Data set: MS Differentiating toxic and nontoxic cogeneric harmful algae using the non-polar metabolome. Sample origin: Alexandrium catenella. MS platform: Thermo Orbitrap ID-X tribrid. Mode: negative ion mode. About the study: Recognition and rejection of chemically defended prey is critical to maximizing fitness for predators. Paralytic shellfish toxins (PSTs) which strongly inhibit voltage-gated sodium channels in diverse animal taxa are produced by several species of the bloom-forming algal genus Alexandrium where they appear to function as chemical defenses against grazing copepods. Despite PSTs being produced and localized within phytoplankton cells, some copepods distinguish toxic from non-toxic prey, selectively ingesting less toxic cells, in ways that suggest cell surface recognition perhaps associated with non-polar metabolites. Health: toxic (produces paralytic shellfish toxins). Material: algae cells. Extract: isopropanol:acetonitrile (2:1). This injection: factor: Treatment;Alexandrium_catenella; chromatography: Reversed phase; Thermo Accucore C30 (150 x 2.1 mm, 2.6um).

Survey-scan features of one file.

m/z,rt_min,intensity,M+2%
1117.543,2.90,3.6e5,37
1015.564,2.90,3.4e5,-
1248.905,2.90,2.9e5,-
443.248,2.90,2.7e5,-
655.388,2.90,2.6e5,-
173.436,2.90,2.2e5,-
732.527,2.90,1.8e5,-
1272.867,2.90,1.7e5,-
195.811,2.90,1.4e5,-
527.397,2.90,1.3e5,-
231.932,2.90,1.1e5,-
1020.554,2.90,9.6e4,-
637.385,2.91,4.2e5,-
580.339,2.91,4.1e5,-
680.511,2.91,3.4e5,-
505.333,2.91,2.5e5,-
958.547,2.91,2.3e5,-
817.434,2.91,1.2e5,-
1262.913,2.91,8.8e4,-
172.830,2.91,7.0e4,-
625.385,2.92,3.3e5,-
1720.018,2.92,2.9e5,72
658.433,2.92,2.6e5,-
197.808,2.92,2.2e5,-
462.359,2.92,1.9e5,-
771.444,2.92,1.7e5,-
1529.936,2.92,1.7e5,-
170.833,2.92,1.5e5,-
639.448,2.92,1.4e5,-
951.604,2.92,9.2e4,-
811.488,2.93,3.0e5,-
927.533,2.93,1.9e5,-
487.395,2.93,1.6e5,-
924.642,2.93,1.3e5,-
851.514,2.93,1.1e5,-
792.473,2.93,9.4e4,-
491.342,2.93,8.9e4,-
299.099,2.94,2.4e5,-
794.489,2.94,1.7e5,-
906.595,2.94,1.2e5,-
787.468,2.94,1.1e5,-
678.495,2.94,1.0e5,-
415.021,2.94,7.4e4,-
358.994,2.94,7.1e4,-
616.461,2.95,3.6e5,-
829.439,2.95,2.1e5,-
1099.568,2.95,1.5e5,-
373.010,2.95,1.5e5,-
999.536,2.95,1.4e5,-
772.491,2.95,1.3e5,-
291.008,2.95,1.2e5,-
423.007,2.95,9.6e4,-
778.457,2.95,9.1e4,-
874.569,2.95,9.0e4,-
194.989,2.95,8.5e4,-
527.353,2.96,3.3e5,-
403.346,2.96,3.2e5,-
781.752,2.96,2.5e5,-
159.975,2.96,1.6e5,-
711.422,2.96,1.4e5,-
355.285,2.96,1.2e5,-
770.542,2.96,1.2e5,-
192.989,2.96,1.1e5,-
273.017,2.96,9.7e4,-
1312.909,2.96,9.1e4,-
226.995,2.96,8.3e4,-
764.532,2.97,2.6e5,-
481.363,2.97,1.5e5,-
1212.917,2.97,1.3e5,-
795.491,2.97,1.0e5,-
670.482,2.97,9.7e4,-
850.568,2.97,9.3e4,-
894.551,2.97,8.4e4,-
867.493,2.97,2.4e5,-
1255.670,2.97,2.3e5,-
789.495,2.97,2.0e5,-
611.500,2.97,1.2e5,-
853.579,2.97,1.2e5,-
1555.950,2.97,1.1e5,-
748.498,2.97,1.1e5,-
975.471,2.97,9.2e4,-
827.496,2.97,7.8e4,-
465.432,2.98,2.0e5,-
664.479,2.98,1.8e5,-
696.505,2.98,1.4e5,-
873.709,2.98,1.1e5,-
667.396,2.98,8.3e4,-
775.428,2.98,7.3e4,-
495.443,2.99,1.6e5,-
1701.982,2.99,1.3e5,77
537.490,2.99,1.0e5,-
894.501,2.99,1.0e5,-
1062.926,2.99,9.3e4,-
856.485,3.00,3.7e5,-
618.458,3.00,2.6e5,-
793.490,3.00,2.1e5,-
790.498,3.00,1.3e5,-
301.217,3.00,1.2e5,-
942.419,3.00,1.1e5,-
939.421,3.00,1.0e5,-
832.615,3.00,9.5e4,-
846.461,3.00,8.7e4,-
1588.989,3.00,8.5e4,-
695.510,3.01,3.6e5,-
828.518,3.01,2.2e5,-
170.833,3.01,2.1e5,-
1018.640,3.01,2.0e5,-
956.329,3.01,1.8e5,-
346.177,3.01,1.6e5,-
1631.980,3.01,1.4e5,-
865.492,3.01,1.4e5,-
1824.080,3.01,1.1e5,-
940.513,3.02,3.6e5,-
773.500,3.02,1.3e5,-
401.005,3.02,8.5e4,-
168.836,3.02,7.9e4,-
796.559,3.02,7.9e4,-
461.343,3.02,7.3e4,-
941.516,3.03,1.6e5,-
851.495,3.03,1.4e5,-
517.267,3.03,1.4e5,-
327.233,3.03,7.1e4,-
399.009,3.03,7.1e4,-
1475.912,3.04,3.0e5,51
1398.960,3.04,2.8e5,-
1005.502,3.04,2.6e5,-
689.463,3.04,2.4e5,-
1051.255,3.04,2.2e5,-
1675.975,3.04,2.1e5,-
1669.073,3.04,1.9e5,50
160.842,3.04,9.2e4,-
643.388,3.04,8.7e4,-
1342.921,3.05,1.9e5,-
201.802,3.05,1.5e5,-
607.471,3.05,1.4e5,-
1771.114,3.05,1.3e5,89
162.839,3.05,9.4e4,-
506.337,3.06,3.8e5,-
805.439,3.06,3.1e5,-
837.585,3.06,1.1e5,-
559.040,3.06,8.2e4,-
1162.920,3.06,7.2e4,-
231.932,3.07,1.1e5,-
672.449,3.07,1.0e5,-
242.987,3.07,7.3e4,-
607.460,3.08,2.7e5,-
802.548,3.08,2.6e5,-
764.436,3.08,1.7e5,-
1044.604,3.08,7.5e4,-
785.485,3.08,7.4e4,-
792.473,3.08,3.2e5,-
832.483,3.08,2.5e5,-
668.466,3.08,2.3e5,-
704.495,3.08,2.3e5,-
573.319,3.08,1.7e5,-
926.658,3.08,1.2e5,-
736.514,3.08,1.0e5,-
502.355,3.08,1.0e5,-
209.004,3.08,7.0e4,-
816.481,3.09,3.3e5,-
648.484,3.09,1.8e5,-
814.530,3.09,1.8e5,-
771.444,3.09,1.1e5,-
337.029,3.09,1.0e5,-
673.409,3.09,9.6e4,-
1448.088,3.09,9.0e4,-
501.000,3.09,7.2e4,-
383.189,3.10,4.3e5,-
1400.976,3.10,2.0e5,-
858.501,3.10,1.9e5,32
760.454,3.10,1.7e5,-
896.517,3.10,1.6e5,-
700.492,3.10,1.5e5,-
1578.128,3.10,1.3e5,62
419.032,3.10,1.2e5,-
213.015,3.10,1.0e5,-
479.091,3.10,9.9e4,-
982.663,3.10,8.6e4,-
497.025,3.10,8.0e4,-
194.989,3.10,8.0e4,-
866.556,3.11,1.3e5,-
795.506,3.11,8.8e4,-
644.474,3.12,1.3e5,-
941.505,3.12,1.1e5,-
973.511,3.12,9.7e4,-
226.995,3.12,9.3e4,-
991.502,3.12,8.8e4,-
708.542,3.12,7.8e4,-
1708.172,3.12,7.2e4,-
597.017,3.12,7.2e4,-
696.542,3.13,2.9e5,-
1253.773,3.13,2.1e5,52
788.486,3.13,1.8e5,-
283.265,3.13,1.2e5,-
1587.061,3.13,1.1e5,-
471.400,3.13,9.9e4,-
848.503,3.13,9.5e4,-
869.505,3.13,8.9e4,-
891.503,3.13,8.5e4,-
847.499,3.13,8.0e4,-
1592.018,3.13,7.5e4,-
593.406,3.14,4.1e5,-
853.511,3.14,1.8e5,-
944.572,3.14,1.7e5,-
750.514,3.14,1.4e5,-
358.994,3.14,9.6e4,-
776.486,3.14,8.4e4,-
1366.980,3.14,8.3e4,-
250.995,3.14,7.5e4,-
1055.595,3.15,2.8e5,22
1609.996,3.15,1.5e5,55
741.471,3.15,1.0e5,-
703.464,3.15,7.5e4,-
939.530,3.16,3.3e5,-
455.353,3.16,1.1e5,-
598.432,3.16,7.0e4,-
1559.981,3.17,2.5e5,55
881.470,3.17,1.4e5,-
1253.825,3.17,1.3e5,-
1413.694,3.17,1.2e5,-
639.382,3.17,1.0e5,-
985.519,3.17,8.2e4,-
776.553,3.17,8.1e4,-
427.391,3.17,8.0e4,-
861.548,3.17,7.7e4,-
665.042,3.17,7.5e4,-
1009.588,3.17,7.3e4,-
1595.056,3.17,7.2e4,-
611.033,3.17,7.0e4,-
409.311,3.18,2.8e5,-
955.564,3.18,2.7e5,32
692.422,3.18,2.4e5,-
879.503,3.18,2.3e5,21
680.511,3.18,2.3e5,-
863.499,3.18,2.3e5,-
635.464,3.18,2.2e5,-
1527.943,3.18,1.5e5,-
1117.617,3.18,1.5e5,-
341.004,3.18,1.4e5,-
595.411,3.18,1.3e5,-
673.468,3.18,1.3e5,-
345.104,3.18,1.2e5,-
563.015,3.18,1.2e5,-
769.464,3.18,1.1e5,-
711.505,3.18,1.1e5,-
320.998,3.18,8.7e4,-
793.451,3.18,8.6e4,-
595.021,3.18,7.7e4,-
349.012,3.18,7.6e4,-
431.016,3.18,7.5e4,-
686.477,3.18,7.1e4,-
1143.633,3.19,4.0e5,26
485.433,3.19,1.3e5,-
666.495,3.19,1.1e5,-
859.569,3.19,9.7e4,-
1566.967,3.19,9.0e4,-
262.995,3.19,7.8e4,-
383.014,3.19,7.6e4,-
914.579,3.19,7.4e4,-
481.013,3.19,7.4e4,-
950.529,3.19,7.2e4,-
885.498,3.20,3.2e5,-
807.482,3.20,2.2e5,-
858.574,3.20,9.4e4,-
327.233,3.20,8.3e4,-
440.998,3.20,8.0e4,-
874.605,3.20,7.9e4,-
877.216,3.20,2.6e5,36
574.450,3.20,1.7e5,-
473.005,3.20,1.0e5,-
856.555,3.20,8.1e4,-
833.465,3.20,7.2e4,-
1635.063,3.21,1.9e5,101
1689.108,3.21,1.5e5,46
1856.180,3.21,8.5e4,-
832.512,3.22,1.2e5,-
1065.271,3.23,2.2e5,-
837.516,3.23,1.2e5,-
505.333,3.24,2.5e5,-
1490.075,3.24,1.7e5,64
788.486,3.24,1.5e5,-
772.558,3.24,1.1e5,-
1804.166,3.24,9.0e4,-
833.553,3.25,1.1e5,-
818.496,3.25,8.1e4,-
565.520,3.25,7.4e4,-
625.516,3.26,1.9e5,-
1390.043,3.27,2.4e5,40
819.538,3.27,8.3e4,-
772.491,3.29,8.1e4,-
756.542,3.30,2.2e5,-
757.545,3.30,2.1e5,-
809.963,3.30,1.1e5,-
823.245,3.31,1.1e5,-
756.529,3.31,1.0e5,-
1640.097,3.31,7.4e4,-
790.548,3.32,3.6e5,-
173.435,3.32,1.6e5,-
760.558,3.32,1.2e5,-
1488.098,3.32,1.0e5,-
711.484,3.32,8.2e4,-
597.054,3.32,7.1e4,-
803.544,3.32,2.0e5,-
1562.052,3.32,1.0e5,-
451.039,3.32,8.9e4,-
688.456,3.32,8.6e4,-
999.534,3.32,7.4e4,-
549.433,3.33,1.5e5,-
623.464,3.33,1.3e5,-
550.436,3.33,1.0e5,-
1694.128,3.33,1.0e5,-
1656.117,3.34,1.2e5,83
930.542,3.34,8.0e4,-
533.043,3.34,7.3e4,-
646.490,3.35,4.2e5,-
717.471,3.35,4.1e5,-
767.495,3.35,3.3e5,-
843.527,3.35,2.6e5,-
667.479,3.35,2.1e5,-
641.418,3.35,1.1e5,-
403.001,3.35,9.8e4,-
551.034,3.35,8.1e4,-
764.471,3.35,7.5e4,-
581.022,3.35,7.4e4,-
860.590,3.35,7.1e4,-
625.422,3.36,2.1e5,-
323.013,3.36,1.2e5,-
952.539,3.36,9.2e4,-
1307.701,3.36,8.6e4,-
1559.066,3.37,1.3e5,41
368.999,3.37,7.8e4,-
537.018,3.37,7.5e4,-
510.398,3.38,1.6e5,-
373.010,3.38,1.5e5,-
668.482,3.38,9.2e4,-
273.017,3.38,8.8e4,-
351.008,3.38,7.6e4,-
435.007,3.38,7.4e4,-
791.543,3.39,1.6e5,-
405.017,3.39,1.3e5,-
568.494,3.39,1.2e5,-
734.498,3.39,1.2e5,-
822.529,3.39,1.1e5,-
1576.008,3.39,9.3e4,-
1049.567,3.39,9.2e4,-
1095.633,3.39,7.4e4,-
1183.909,3.40,3.1e5,27
790.524,3.40,1.8e5,-
718.466,3.40,1.6e5,-
156.981,3.40,1.5e5,-
355.019,3.40,1.4e5,-
1001.514,3.40,1.4e5,-
817.511,3.40,1.2e5,-
1009.588,3.40,9.8e4,-
465.018,3.40,8.6e4,-
923.476,3.40,8.1e4,-
322.993,3.40,7.8e4,-
283.001,3.40,7.5e4,-
180.989,3.40,7.2e4,-
159.975,3.41,3.3e5,-
458.397,3.41,2.9e5,-
687.469,3.41,2.5e5,-
651.484,3.41,2.3e5,-
1006.578,3.41,1.7e5,-
847.569,3.41,1.5e5,-
259.002,3.41,1.5e5,-
861.585,3.41,1.2e5,-
308.998,3.41,1.2e5,-
798.574,3.41,1.1e5,-
579.416,3.41,9.1e4,-
332.998,3.41,8.8e4,-
501.036,3.41,8.0e4,-
949.535,3.42,3.1e5,-
455.014,3.42,1.3e5,-
579.026,3.42,9.8e4,-
276.992,3.42,8.9e4,-
401.005,3.42,7.4e4,-
209.004,3.42,7.2e4,-
792.563,3.43,3.2e5,15
595.505,3.43,2.1e5,-
778.493,3.43,1.5e5,-
878.600,3.43,1.5e5,-
533.389,3.43,1.4e5,-
732.503,3.43,1.3e5,-
871.519,3.43,1.1e5,-
345.104,3.43,1.1e5,-
437.023,3.43,1.1e5,-
840.824,3.43,8.1e4,-
433.012,3.43,7.5e4,-
1010.590,3.43,7.3e4,-
218.989,3.43,7.0e4,-
507.479,3.44,2.5e5,-
654.487,3.44,2.2e5,-
192.989,3.44,1.1e5,-
1079.286,3.44,1.1e5,-
241.011,3.44,1.1e5,-
614.445,3.44,9.2e4,-
194.989,3.44,9.1e4,-
744.482,3.44,9.0e4,-
822.538,3.44,9.0e4,-
